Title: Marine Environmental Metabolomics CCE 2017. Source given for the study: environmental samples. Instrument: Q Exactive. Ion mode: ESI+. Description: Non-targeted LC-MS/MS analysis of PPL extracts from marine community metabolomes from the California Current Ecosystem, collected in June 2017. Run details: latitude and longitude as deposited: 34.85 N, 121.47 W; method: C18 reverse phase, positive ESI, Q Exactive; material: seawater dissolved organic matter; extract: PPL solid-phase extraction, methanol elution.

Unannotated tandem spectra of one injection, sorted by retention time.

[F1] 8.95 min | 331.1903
81.0704   119; 95.0859   134; 105.0704   155; 107.0859   140; 109.1018   140; 119.0858   183; 123.0811   127; 143.0858   136; 145.1016   153; 157.1022   144; 159.0813   170; 159.1182   145; 169.1022   170; 171.1178   123; 173.0970   126; 183.1178   174; 185.0972   132; 185.1329   151; 187.1123   118; 197.1332   153; 211.1117   204; 211.1490   129; 225.1292   140; 225.1649   129; 229.1234   141; 243.1384   128; 253.1230   152; 253.1597   122; 267.1761   126; 271.1341   179; 271.1688   209; 285.1861   208; 299.1296   122; 313.1442   134; 313.1806   430; 331.1909   1000

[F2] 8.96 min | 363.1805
95.0856   132; 107.0859   152; 119.0859   133; 123.0808   138; 133.1014   152; 135.0806   130; 145.1014   147; 157.1014   171; 159.1176   167; 169.1013   150; 171.1172   141; 183.1169   190; 197.1324   165; 211.1123   135; 215.1069   183; 225.1284   178; 229.1221   156; 239.1435   139; 243.1380   153; 257.1179   149; 257.1543   181; 267.1380   132; 271.1331   180; 271.1679   178; 285.1487   277; 285.1838   151; 299.1632   134; 303.1593   205; 313.1432   151; 313.1799   185; 317.1752   140; 331.1536   285; 331.1914   162; 345.1749   178; 345.2013   178; 363.1793   1000

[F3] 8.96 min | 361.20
93.0699   159; 107.0857   143; 119.0859   141; 123.0803   132; 131.0857   127; 145.1015   147; 157.1014   188; 159.0808   132; 159.1171   169; 171.1167   161; 173.0966   128; 183.1172   158; 187.1124   155; 195.1169   141; 197.1325   127; 201.1278   128; 209.1325   138; 211.1486   123; 227.1428   159; 241.1228   188; 255.1387   182; 259.1325   150; 269.1175   168; 269.1554   197; 283.1321   189; 283.1689   266; 301.1436   224; 301.1787   199; 311.1639   144; 315.1581   138; 315.1955   166; 325.1802   145; 329.1382   172; 329.1749   217; 343.1907   263; 361.2012   1000

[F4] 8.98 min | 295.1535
95.0855   53; 105.0700   68; 107.0856   62; 119.0858   96; 121.1012   68; 133.1011   95; 135.0804   54; 147.0803   59; 147.1170   80; 149.0962   56; 157.1016   131; 159.1174   126; 161.0960   70; 163.1114   55; 171.1167   66; 174.1042   71; 175.1123   210; 177.0909   60; 179.1065   55; 185.0963   64; 187.1120   61; 189.0909   65; 189.1277   269; 193.1227   177; 197.0813   113; 202.0988   79; 203.1067   171; 217.1227   375; 221.1163   85; 235.1329   673; 245.1171   94; 249.1487   1000; 263.1279   588; 277.1434   173; 277.1793   69; 295.1520   902

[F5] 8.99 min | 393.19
81.0702   135; 93.0702   122; 95.0857   132; 105.0700   130; 107.0856   182; 109.0649   160; 109.1012   122; 119.0855   146; 133.1015   129; 145.1014   149; 157.1017   118; 159.1172   119; 171.1173   153; 173.0963   130; 173.1328   134; 175.0752   121; 185.1332   154; 209.1322   130; 213.1275   178; 227.1439   126; 241.1225   194; 255.1388   172; 265.1228   130; 269.1532   117; 273.1486   200; 283.1330   121; 297.1482   164; 301.1426   180; 315.1593   266; 333.1696   151; 343.1543   159; 347.1863   122; 361.1644   285; 375.1798   126; 375.2190   138; 393.1895   1000

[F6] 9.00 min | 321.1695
81.0702   140; 95.0857   180; 105.0703   145; 107.0858   145; 109.0652   135; 109.1013   138; 119.0855   194; 121.1014   155; 133.1011   222; 143.0859   143; 145.1013   195; 159.1173   320; 161.0966   152; 169.1017   136; 171.1174   138; 173.0964   162; 173.1325   233; 187.1122   264; 197.1325   167; 201.0910   257; 201.1277   220; 215.1080   212; 215.1438   195; 229.0863   257; 229.1221   256; 243.1384   234; 247.1335   151; 257.1546   205; 261.1493   203; 271.1338   156; 275.1649   152; 285.1481   135; 289.1435   222; 303.1588   257; 303.1953   219; 321.1687   1000

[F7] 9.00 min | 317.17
83.0493   78; 105.0699   70; 107.0858   112; 119.0855   106; 121.1012   86; 131.0856   82; 133.1013   96; 135.0806   70; 143.0858   78; 145.1012   99; 157.1016   93; 159.1173   87; 169.1017   90; 171.1168   125; 173.0965   77; 173.1328   76; 183.1167   89; 187.1122   92; 197.0963   103; 197.1324   93; 201.0906   75; 211.1487   120; 215.1071   80; 225.1277   70; 229.1225   84; 236.0998   81; 239.1439   125; 243.1382   104; 253.1588   79; 257.1160   131; 257.1540   147; 271.1689   159; 285.1486   68; 299.1640   233; 299.2005   87; 317.1739   1000

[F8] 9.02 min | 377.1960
81.0702   172; 95.0856   162; 107.0856   177; 109.0650   151; 119.0856   184; 147.0804   164; 157.1013   181; 159.1170   176; 161.0964   204; 183.1175   151; 185.1326   159; 187.1121   159; 211.1117   158; 211.1483   169; 225.1269   150; 239.1075   160; 239.1432   154; 243.1382   178; 253.1587   171; 257.1182   152; 257.1529   281; 267.1372   176; 271.1321   179; 271.1685   201; 281.1534   153; 285.1480   224; 285.1842   182; 299.1642   403; 313.1794   185; 317.1380   187; 327.1603   268; 331.1910   163; 341.1750   170; 345.1712   246; 359.1854   337; 377.1951   1000

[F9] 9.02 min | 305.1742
93.0703   110; 105.0700   106; 107.0857   141; 109.0651   188; 119.0856   142; 121.1013   141; 131.0858   116; 133.1014   107; 143.0856   108; 145.1012   156; 151.0754   144; 157.1016   189; 159.1167   142; 161.0963   129; 171.1167   197; 179.0707   665; 185.0961   171; 185.1325   169; 187.1120   147; 199.1121   151; 199.1484   147; 203.1074   186; 213.1278   135; 217.1225   121; 227.1069   137; 227.1429   162; 231.1013   124; 231.1378   169; 245.1171   195; 245.1539   208; 259.1691   347; 273.1128   124; 273.1489   136; 287.1643   406; 287.2012   119; 305.1738   1000

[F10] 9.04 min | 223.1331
83.0858   103; 93.0702   61; 95.0495   53; 95.0857   47; 105.0699   29; 107.0858   122; 109.0648   39; 109.1012   29; 119.0858   51; 121.0649   89; 121.1013   212; 123.0808   53; 125.0599   48; 125.0963   35; 131.0858   34; 133.1016   33; 135.0807   70; 135.1170   106; 139.0756   36; 145.1012   60; 147.0806   29; 149.0238   75; 149.0601   48; 149.0965   60; 149.1328   102; 159.1170   98; 163.0757   59; 163.1120   134; 167.0708   73; 177.0910   37; 177.1276   133; 181.1226   30; 191.1070   30; 199.9967   29; 205.1228   66; 223.1332   1000

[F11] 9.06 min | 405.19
93.0700   65; 95.0856   68; 105.0699   75; 107.0857   86; 109.0648   67; 121.1012   63; 133.1015   77; 137.0966   58; 145.1013   63; 157.1017   64; 159.1174   77; 169.1013   65; 171.1171   63; 183.1173   75; 203.1078   64; 211.1116   54; 217.1222   61; 225.1282   80; 239.1435   64; 257.1547   61; 267.1377   68; 271.1314   55; 281.1536   62; 285.1491   91; 295.1327   63; 299.1641   59; 313.1431   70; 313.1798   61; 327.1587   124; 345.1693   67; 355.1539   61; 355.1920   55; 373.1632   86; 373.2013   66; 387.1785   79; 405.1895   1000

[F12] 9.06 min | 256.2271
79.0545   10; 81.0701   184; 83.0858   44; 95.0857   283; 97.1014   74; 100.1123   36; 109.1014   210; 112.1123   145; 114.1280   21; 123.1170   97; 137.1328   17; 140.1436   28; 154.1231   72; 179.1800   62; 196.2063   1000; 238.2169   419; 256.2273   49

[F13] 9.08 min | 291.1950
95.0492   82; 95.0859   100; 107.0859   105; 119.0858   100; 121.1013   83; 133.1012   113; 135.0805   80; 137.0962   83; 145.1012   122; 147.1172   91; 157.1018   141; 161.0964   103; 171.1171   205; 173.0961   85; 173.1325   97; 175.0755   85; 175.1119   160; 185.1328   141; 189.1275   95; 199.1121   99; 203.1065   78; 203.1431   143; 211.1483   78; 213.1283   103; 213.1637   133; 217.1229   149; 229.1593   126; 231.1015   77; 231.1387   290; 231.1743   263; 245.1536   82; 255.1748   115; 259.1331   176; 273.1500   89; 273.1851   1000; 291.1951   480

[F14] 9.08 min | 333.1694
81.0700   67; 91.0542   87; 95.0493   1000; 95.0859   71; 105.0701   74; 107.0857   85; 109.0649   156; 119.0857   133; 121.1016   63; 135.0803   74; 137.0601   103; 145.1015   82; 151.0755   68; 155.0706   92; 157.1016   69; 159.1177   66; 169.0863   72; 171.1169   87; 185.1324   80; 195.1171   72; 199.1120   58; 209.1328   61; 213.1271   85; 227.1433   77; 241.1229   108; 255.1382   90; 259.1325   89; 269.1533   60; 273.1490   114; 273.1852   62; 287.1641   78; 287.2003   62; 301.1440   75; 315.1591   121; 315.1957   116; 333.1684   363

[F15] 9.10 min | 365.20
95.0857   344; 107.0855   402; 119.0854   410; 121.1013   354; 133.1015   367; 157.1015   378; 159.1170   416; 171.1172   476; 185.0961   368; 187.1117   386; 189.0913   336; 199.1117   385; 199.1482   360; 203.1067   350; 213.0910   389; 213.1280   376; 217.1225   405; 227.1071   387; 227.1433   424; 231.1018   366; 231.1382   548; 241.1592   337; 245.1167   345; 255.1385   508; 259.1328   361; 259.1693   407; 269.1526   402; 273.1118   439; 273.1469   496; 287.1635   575; 305.1758   363; 315.1583   438; 329.1745   360; 333.1692   575; 347.1862   587; 365.1955   1000

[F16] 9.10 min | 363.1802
81.0701   151; 93.0700   105; 105.0703   129; 107.0857   118; 119.0856   109; 121.1012   138; 129.0548   172; 133.1018   137; 135.0804   114; 143.0858   106; 157.1015   163; 159.1172   160; 171.1168   125; 173.0965   131; 183.1169   113; 185.0964   117; 201.1275   118; 211.1121   108; 215.1077   135; 225.1283   143; 229.1224   173; 243.1384   134; 257.1535   133; 271.1333   126; 271.1686   101; 285.1485   190; 285.1847   136; 289.1436   100; 303.1590   150; 313.1431   158; 313.1798   152; 331.1533   230; 331.1913   196; 345.1706   114; 345.2076   108; 363.1784   1000

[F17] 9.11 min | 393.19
95.0493   107; 95.0858   119; 105.0701   108; 107.0857   131; 109.0648   107; 109.1013   124; 119.0857   139; 133.1012   135; 143.0855   123; 145.1014   115; 149.0962   109; 157.1014   104; 159.1178   177; 171.1171   147; 199.1118   138; 203.1073   116; 213.1277   143; 227.1070   127; 227.1430   105; 241.1228   212; 255.1384   212; 259.1336   104; 269.1534   105; 273.1485   159; 283.1325   158; 287.1263   132; 287.1634   131; 301.1431   204; 315.1586   200; 319.1547   120; 333.1695   168; 343.1539   156; 343.1916   104; 361.1648   185; 375.1783   185; 393.1887   1000

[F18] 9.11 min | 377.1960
93.0701   176; 135.0806   166; 157.1012   216; 159.1172   165; 161.0967   157; 169.1021   151; 171.1172   150; 173.0965   198; 183.1171   213; 185.1331   213; 187.1122   157; 197.0966   141; 211.1125   157; 213.1278   142; 225.1280   209; 229.1228   138; 239.1436   138; 243.1386   155; 253.1231   158; 257.1175   145; 257.1541   148; 267.1381   176; 271.1329   163; 271.1691   203; 281.1532   177; 285.1480   257; 299.1642   310; 303.1589   158; 317.1390   222; 317.1715   249; 327.1580   220; 331.1906   227; 345.1322   155; 345.1701   346; 359.1855   298; 377.1955   1000

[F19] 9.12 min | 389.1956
93.0702   73; 107.0857   83; 109.1014   39; 133.1013   105; 145.1012   90; 147.0812   39; 157.1015   75; 159.0806   39; 159.1171   79; 161.0964   80; 173.0962   89; 197.1325   39; 225.1273   75; 237.1276   58; 241.1229   62; 251.1066   39; 251.1434   39; 255.1394   66; 269.1181   40; 269.1549   58; 279.1376   67; 283.1691   85; 297.1485   99; 311.1642   113; 315.1584   79; 325.2165   60; 329.1381   60; 329.1744   100; 339.1591   80; 343.1901   66; 353.2125   54; 357.1348   47; 357.1691   157; 371.1859   89; 371.2232   70; 389.1951   1000

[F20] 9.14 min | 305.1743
91.0544   156; 93.0699   154; 95.0857   150; 105.0701   260; 107.0856   339; 109.0651   129; 109.1012   130; 119.0856   189; 121.1014   148; 125.0962   356; 133.1015   151; 145.1013   186; 147.1170   147; 157.1017   231; 159.1178   146; 163.0756   864; 171.1167   242; 185.0967   230; 185.1327   177; 199.1117   222; 199.1482   136; 203.1071   184; 213.0922   158; 213.1283   131; 213.1640   176; 217.1224   126; 227.1433   177; 231.1009   136; 241.1593   186; 245.1171   179; 245.1537   311; 247.1331   145; 259.1691   283; 273.1491   146; 287.1638   757; 305.1738   1000

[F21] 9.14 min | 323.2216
79.0545   241; 81.0701   340; 91.0544   401; 93.0701   392; 95.0856   285; 105.0701   365; 107.0857   405; 109.1013   115; 117.0700   138; 119.0857   455; 121.1014   739; 131.0857   413; 133.1013   1000; 135.0804   113; 135.1169   437; 143.0857   199; 145.1014   367; 147.1171   787; 149.0962   182; 157.1016   260; 159.1172   182; 171.1171   414; 175.1117   167; 185.1331   171; 187.1483   161; 189.1275   122; 189.1640   152; 203.1431   124; 203.1794   218; 213.1641   962; 217.1223   114; 231.1747   897; 249.1846   136; 291.1591   121; 305.2108   169; 323.2209   596

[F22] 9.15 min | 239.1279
81.0700   32; 91.0544   30; 93.0702   24; 95.0857   26; 105.0701   42; 107.0856   14; 109.0649   58; 109.1011   23; 119.0858   73; 121.1014   42; 123.0804   45; 123.1170   55; 125.0599   16; 126.0315   89; 133.1009   52; 135.0804   28; 135.1172   16; 137.0963   76; 147.0808   35; 147.1169   43; 151.0752   13; 161.0963   51; 161.1327   44; 165.0913   1000; 165.1281   32; 175.1115   13; 175.1492   24; 179.1070   81; 179.1436   25; 183.1016   34; 193.1226   27; 207.1022   125; 207.1377   59; 221.1180   40; 221.1537   41; 239.1258   135

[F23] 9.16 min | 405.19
83.0493   48; 93.0702   51; 95.0857   49; 107.0856   49; 119.0859   47; 121.1013   61; 123.0805   56; 131.0856   59; 133.1012   61; 145.1013   70; 147.0810   47; 157.1012   61; 159.1169   64; 169.1016   49; 171.1170   70; 183.1169   52; 199.1121   47; 211.1121   61; 225.1283   89; 227.1066   48; 239.1439   51; 241.1220   55; 253.1225   54; 267.1384   92; 271.1337   50; 281.1519   51; 309.1479   54; 327.1618   83; 327.1954   79; 345.1693   62; 355.1548   62; 369.2062   52; 373.1601   101; 373.2016   57; 387.1791   59; 405.1889   1000

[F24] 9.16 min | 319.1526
81.0702   62; 107.0856   76; 119.0858   88; 121.1014   75; 133.1014   61; 143.0858   76; 157.1019   93; 159.1173   107; 161.0961   71; 171.1168   123; 173.0964   63; 185.0964   67; 185.1323   85; 199.1121   98; 199.1488   61; 203.1068   62; 213.0914   63; 213.1273   69; 217.1230   65; 227.1073   93; 227.1434   80; 231.1388   64; 241.1228   83; 241.1584   83; 245.1172   62; 255.1745   69; 259.1314   116; 259.1704   84; 269.1535   59; 273.1848   127; 283.1699   68; 287.1277   67; 287.1642   88; 301.1431   81; 301.1800   156; 319.1520   1000

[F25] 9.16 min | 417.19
85.0648   31; 93.0700   32; 95.0856   59; 107.0857   68; 109.0651   50; 119.0857   73; 121.0649   33; 121.1013   56; 131.0859   32; 133.1012   51; 147.0809   50; 149.0963   61; 151.0755   31; 159.1173   55; 161.0961   56; 169.1015   31; 171.1168   52; 173.0960   31; 199.1115   49; 203.1059   29; 211.1123   31; 215.1075   29; 241.1230   50; 279.1374   56; 297.1506   40; 321.1844   30; 325.1791   45; 339.1953   31; 353.2115   57; 357.1705   32; 357.2085   29; 371.2243   31; 381.1316   87; 385.2018   56; 399.2173   73; 417.1892   1000

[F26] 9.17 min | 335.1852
81.0702   69; 83.0858   87; 85.0651   56; 93.0700   214; 95.0493   198; 95.0857   153; 97.0649   100; 105.0702   56; 107.0857   58; 109.0648   70; 111.0806   487; 119.0856   61; 121.0648   68; 125.0964   107; 139.0756   1000; 143.0860   44; 145.1015   58; 149.0964   74; 157.1014   52; 165.0917   47; 171.1021   294; 171.1168   43; 187.1121   57; 197.1322   51; 201.1282   51; 213.1276   140; 215.1073   49; 239.1441   51; 243.1385   68; 245.1539   338; 257.1542   60; 271.1700   46; 303.1593   55; 303.1955   190; 317.1755   52; 335.1837   119

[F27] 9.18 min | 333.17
81.0702   247; 91.0543   450; 93.0702   146; 95.0493   684; 105.0702   146; 107.0856   138; 109.0649   610; 119.0853   254; 131.0862   135; 133.1018   121; 137.0600   188; 143.0856   131; 145.1017   120; 147.0807   129; 151.0755   180; 155.0704   131; 157.1016   172; 165.0914   134; 169.0862   423; 171.1170   167; 185.0963   130; 185.1329   145; 195.1171   136; 199.1118   167; 209.1330   125; 213.1281   204; 217.1236   142; 227.1437   160; 241.1227   245; 255.1384   224; 259.1334   253; 273.1487   191; 301.1423   301; 315.1587   166; 315.1958   199; 333.1675   1000

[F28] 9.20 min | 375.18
81.0701   75; 95.0855   76; 107.0856   80; 109.0650   69; 119.0856   85; 121.1013   83; 145.1017   79; 159.1171   75; 161.0966   69; 169.1013   81; 173.0964   72; 183.1176   67; 185.0968   69; 195.1168   81; 209.1327   81; 215.1073   66; 223.1124   74; 223.1487   75; 227.1066   67; 237.1279   77; 241.1226   75; 255.1378   142; 269.1532   98; 279.1378   69; 283.1326   80; 283.1693   86; 297.1478   159; 297.1849   114; 301.1429   69; 315.1579   118; 325.1439   83; 343.1539   169; 343.1910   76; 357.1692   103; 357.2079   139; 375.1783   1000

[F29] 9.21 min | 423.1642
93.0701   272; 95.0492   242; 105.0703   208; 107.0855   299; 109.0648   234; 119.0856   248; 121.1013   124; 123.0804   126; 133.1011   332; 135.0803   198; 145.1010   228; 147.0807   234; 157.1017   217; 171.1170   197; 175.1123   194; 185.0966   123; 191.1069   197; 197.0961   179; 197.1334   211; 199.1118   221; 211.1119   224; 215.1069   200; 225.1289   209; 231.1383   199; 239.1096   158; 253.1216   126; 267.1381   185; 271.1334   226; 285.1479   333; 313.1434   239; 313.1775   193; 327.1946   125; 331.1550   331; 373.1651   245; 391.1754   311; 423.1599   1000

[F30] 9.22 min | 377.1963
81.0702   154; 105.0703   163; 107.0857   181; 109.0650   159; 109.1014   248; 119.0857   157; 121.1014   161; 125.0600   183; 133.1015   158; 145.1013   169; 157.1015   158; 171.1171   189; 187.1121   170; 197.1326   171; 211.1128   208; 211.1479   191; 215.1072   170; 225.1283   218; 239.1442   193; 253.1590   174; 257.1544   222; 267.1379   165; 271.1693   206; 281.1531   158; 285.1490   205; 299.1643   363; 313.1802   165; 317.1753   203; 327.1590   250; 327.1965   191; 331.1906   165; 341.1758   157; 345.1701   267; 345.2035   223; 359.1852   293; 377.1956   1000

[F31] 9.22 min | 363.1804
95.0494   166; 95.0858   172; 105.0702   151; 107.0857   140; 119.0858   155; 121.0653   131; 133.1017   161; 135.0808   138; 157.1017   137; 159.1174   148; 161.0964   128; 171.1168   199; 173.0966   144; 183.1174   151; 187.1124   172; 197.1326   124; 211.1125   149; 215.1074   141; 225.1280   174; 229.1226   214; 243.1380   177; 253.1223   133; 255.1382   161; 257.1540   153; 271.1353   155; 271.1699   182; 285.1544   216; 285.1853   224; 303.1586   212; 313.1790   179; 327.1586   129; 331.1541   244; 331.1908   166; 345.1712   223; 345.2076   155; 363.1793   1000

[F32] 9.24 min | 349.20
95.0858   384; 107.0855   404; 109.0651   288; 109.1014   284; 119.0857   324; 121.1016   289; 133.1012   390; 145.1012   346; 147.1170   284; 157.1014   281; 159.1170   417; 169.1016   278; 171.1174   367; 173.1328   281; 183.1172   460; 187.1120   381; 197.1328   317; 201.1275   347; 211.1127   311; 211.1489   285; 215.1072   273; 229.1234   515; 229.1587   367; 243.1389   428; 257.1172   294; 257.1544   336; 271.1346   455; 271.1679   442; 285.1846   368; 289.1436   411; 289.1803   401; 313.1801   298; 317.1425   322; 317.1721   358; 331.1909   668; 349.2006   1000

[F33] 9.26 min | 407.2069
81.0702   189; 93.0701   227; 95.0856   232; 107.0859   240; 109.0648   181; 109.1013   242; 119.0858   187; 121.1013   277; 123.0806   235; 131.0858   176; 133.1013   203; 147.0807   200; 147.1169   194; 149.0965   183; 169.1011   179; 171.1175   254; 173.0963   196; 183.1170   231; 185.0956   178; 241.1224   204; 243.1384   185; 255.1380   243; 269.1518   208; 283.1323   217; 287.1645   218; 297.1480   239; 311.1632   182; 315.1216   226; 315.1588   263; 329.1744   316; 339.1598   173; 357.1702   238; 371.1872   202; 375.1821   334; 389.1962   278; 407.2094   1000

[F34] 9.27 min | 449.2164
93.0700   900; 95.0857   856; 105.0701   405; 107.0857   876; 109.0650   843; 119.0858   1000; 121.0650   441; 121.1016   436; 123.0807   402; 131.0857   767; 133.1011   803; 143.0859   880; 147.0808   732; 147.1170   963; 149.0965   428; 151.0755   428; 157.1014   825; 159.0812   850; 159.1172   745; 169.1019   413; 171.1169   455; 175.0757   429; 177.0916   438; 195.1173   449; 199.1117   464; 227.1071   458; 243.1380   460; 255.1375   883; 283.1324   822; 311.1652   455; 353.1745   456; 371.1857   697; 389.1569   439; 413.1979   735; 417.1897   477; 431.2060   441

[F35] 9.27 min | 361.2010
95.0859   191; 101.0602   148; 105.0705   187; 107.0858   232; 119.0860   196; 133.1019   166; 135.0809   172; 143.0863   143; 145.1020   180; 157.1014   201; 169.1021   163; 171.1165   209; 173.0970   147; 185.0971   170; 187.1129   145; 195.1180   142; 199.1124   184; 209.1334   203; 227.1084   171; 227.1442   160; 241.1218   216; 241.1607   142; 255.1389   183; 255.1756   167; 269.1180   151; 269.1546   176; 283.1339   199; 283.1700   294; 301.1441   264; 301.1804   175; 311.1647   233; 315.1969   175; 329.1380   188; 329.1760   303; 343.1920   240; 361.2017   1000

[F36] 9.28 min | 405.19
81.0701   83; 93.0702   79; 95.0856   64; 105.0701   68; 107.0856   86; 109.0649   82; 109.1012   66; 119.0856   113; 121.0649   64; 121.1014   69; 133.1013   69; 135.0805   89; 145.1014   89; 157.1016   78; 163.1119   64; 171.1171   92; 173.0961   75; 185.0956   64; 189.0918   64; 197.1327   76; 203.1065   72; 225.1278   87; 239.1433   68; 253.1232   67; 257.1534   72; 267.1378   78; 285.1483   109; 309.1847   92; 313.1424   78; 345.1686   75; 369.2056   71; 373.1665   126; 373.2029   91; 387.1792   87; 387.2179   97; 405.1894   1000

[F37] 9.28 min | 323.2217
79.0545   154; 81.0701   217; 85.0650   96; 91.0543   344; 93.0700   238; 95.0856   168; 99.0805   116; 105.0700   329; 107.0856   195; 109.1013   67; 117.0700   113; 119.0857   360; 121.1013   485; 129.0699   71; 131.0857   310; 133.1013   1000; 135.0806   55; 135.1169   324; 143.0857   96; 145.1014   306; 147.1170   705; 149.0963   112; 157.1015   189; 159.1170   92; 161.1328   64; 171.1170   321; 185.1327   115; 187.1484   90; 189.1279   53; 189.1639   127; 203.1435   97; 203.1798   227; 213.1641   880; 231.1747   932; 305.2107   63; 323.2216   495

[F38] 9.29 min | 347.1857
105.0700   141; 107.0856   153; 119.0854   197; 121.1015   185; 123.0807   144; 133.1015   140; 135.0809   148; 145.1014   221; 157.1014   167; 159.1174   198; 171.1169   201; 173.0963   185; 175.1125   148; 185.0965   160; 185.1327   202; 195.1174   146; 197.1331   156; 199.1124   222; 209.1333   200; 213.1273   214; 223.1484   168; 227.1432   185; 241.1592   143; 255.1014   182; 255.1379   232; 269.1536   311; 283.1695   169; 287.1283   157; 287.1643   305; 301.1792   221; 311.1641   166; 315.1217   170; 315.1591   314; 329.1747   397; 329.2119   187; 347.1849   1000

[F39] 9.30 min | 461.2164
81.0700   103; 93.0700   97; 95.0492   48; 95.0856   111; 97.0650   37; 105.0700   85; 107.0858   120; 109.1015   39; 119.0858   84; 121.0651   49; 121.1013   79; 123.0812   75; 133.1012   85; 135.0810   40; 135.1173   37; 145.1011   35; 147.0802   44; 149.0964   41; 157.1017   37; 159.1170   67; 161.0964   47; 173.0959   35; 173.1333   48; 177.0911   41; 183.1164   39; 195.1175   44; 203.1080   40; 205.1225   46; 213.1273   40; 219.1388   38; 365.2142   37; 383.1831   36; 429.1901   104; 443.2481   38; 447.3474   86; 461.2215   1000

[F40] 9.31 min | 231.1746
79.0544   46; 81.0701   49; 91.0545   123; 93.0698   46; 95.0857   49; 105.0701   201; 107.0857   19; 117.0701   60; 119.0859   119; 121.1014   73; 129.0698   49; 131.0857   176; 133.1014   234; 135.1171   44; 143.0855   99; 145.1014   144; 147.1169   297; 157.1012   126; 159.1168   54; 171.0807   37; 171.1171   236; 173.1324   31; 175.0753   32; 175.1121   31; 185.0965   35; 185.1326   122; 187.1481   68; 189.0904   32; 189.1274   44; 203.1067   41; 203.1433   37; 203.1803   33; 213.0921   29; 213.1298   110; 213.1641   564; 231.1746   1000
